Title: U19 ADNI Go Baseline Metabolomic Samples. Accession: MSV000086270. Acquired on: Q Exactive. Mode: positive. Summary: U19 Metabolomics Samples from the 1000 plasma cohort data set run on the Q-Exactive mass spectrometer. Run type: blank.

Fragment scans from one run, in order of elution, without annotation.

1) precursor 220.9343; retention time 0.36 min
strong (>30%): 90.9770
medium (5-30%): 198.9775 178.1225 164.9277 164.9210 141.9892 119.0493 91.0545 58.0659 57.9540

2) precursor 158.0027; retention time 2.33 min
strong (>30%): 128.9507 125.0025 113.9638 106.9922 97.0079 55.9351
medium (5-30%): 153.9556 146.9612 135.9453 131.9741 125.9608 107.9507 90.9770 90.9481 88.9688 78.9975 72.9378 72.0814

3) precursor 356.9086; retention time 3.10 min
strong (>30%): 220.9341 90.9770
medium (5-30%): 339.1965 288.9210 151.9677 95.0496 87.0411 82.9454
weak (<5%): 71.9053 68.9714 62.0281

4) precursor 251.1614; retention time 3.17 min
strong (>30%): 251.1614 80.9483
medium (5-30%): 184.8890 110.9810 105.1411 71.0050

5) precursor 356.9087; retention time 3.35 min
strong (>30%): 288.9215 220.9341 90.9770
medium (5-30%): 189.1328 96.9220 82.9453 80.9483
weak (<5%): 146.1800 81.9563 72.9941 69.0635

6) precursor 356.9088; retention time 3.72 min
strong (>30%): 220.9342 90.9770
medium (5-30%): 331.4071 331.3602 288.9211 96.9220 80.9483
weak (<5%): 336.6958 259.8438 248.1775 213.7536 107.8658 71.9214 62.9104 60.0340 60.0302 56.9713

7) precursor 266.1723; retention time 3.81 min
strong (>30%): 266.1721
medium (5-30%): 90.9769 80.9483
weak (<5%): 158.9635 129.9568 98.0619 97.0829 78.1105 69.0705 65.9166

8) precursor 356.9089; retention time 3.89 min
strong (>30%): 220.9343 90.9770
medium (5-30%): 288.9213 96.9221 82.9453 80.9482
weak (<5%): 193.8706 164.9200 162.9426 116.0970 96.8915 95.8917 79.8748

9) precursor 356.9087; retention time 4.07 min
strong (>30%): 220.9341 90.9770
medium (5-30%): 288.9213 221.9376 96.9221 82.9454 80.9483
weak (<5%): 342.0767 210.1351 204.9386 108.9063 91.9808

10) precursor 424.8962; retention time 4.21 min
strong (>30%): 220.9342 90.9770
medium (5-30%): 402.7908 288.9208 264.8948 212.0912 181.8321 154.8806 96.9221 82.9451 80.9484 72.0119
weak (<5%): 236.1820 117.9478 102.9088 101.0100 93.0029 91.1163

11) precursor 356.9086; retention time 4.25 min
strong (>30%): 288.9211 220.9342 90.9770
medium (5-30%): 238.9447 96.9220 80.9483
weak (<5%): 317.0038 313.8501 310.3542 268.2776 220.9106 193.8635 177.9004 117.1043 82.9454 74.0969

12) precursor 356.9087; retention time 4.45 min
strong (>30%): 220.9343 90.9770
medium (5-30%): 288.9210 82.9454 80.9484
weak (<5%): 322.3736 257.9393 249.2218 242.9232 242.2590 227.8192 221.9378 197.7633 164.9200 164.0664 150.8952 137.8831 131.1165

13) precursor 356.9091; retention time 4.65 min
strong (>30%): 220.9341 90.9770
medium (5-30%): 289.1745 288.9216 80.9483
weak (<5%): 73.8948 66.0014

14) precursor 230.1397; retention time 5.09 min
strong (>30%): 230.1397
medium (5-30%): 189.1134 176.9153 176.1514 159.9128 148.0870 147.0692 145.8921 110.0661 96.0892 83.9635 57.0706

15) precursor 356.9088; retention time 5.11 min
strong (>30%): 220.9343 90.9770
medium (5-30%): 288.9218 82.9454 80.9483
weak (<5%): 194.8380 156.8266 135.9039 134.0777 112.1523 108.0437 107.9671 96.9219 80.8840 74.1038 65.9337 60.9608

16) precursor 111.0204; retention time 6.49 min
strong (>30%): 97.0099 88.0047 87.0045
medium (5-30%): 98.0076 96.0097 89.0024 77.9993 70.0658
weak (<5%): 90.9482 83.0608 72.9377 69.0453

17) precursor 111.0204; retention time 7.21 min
strong (>30%): 97.0099 89.0024 88.0047
medium (5-30%): 98.0076 87.0045 70.0657
weak (<5%): 107.0126 83.0609

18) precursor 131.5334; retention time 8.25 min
strong (>30%): 115.9641 97.0098 89.0023 88.0046
medium (5-30%): 117.9595 98.0075
weak (<5%): 116.9719 111.0203 100.0141

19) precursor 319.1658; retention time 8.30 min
strong (>30%): 319.1660
medium (5-30%): 184.8887 90.9770
weak (<5%): 278.1397 252.8759 237.1131 213.1133 182.8943

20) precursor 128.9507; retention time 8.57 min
strong (>30%): 113.9638 87.0045
medium (5-30%): 96.0096 86.0068 77.9993
weak (<5%): 111.9685
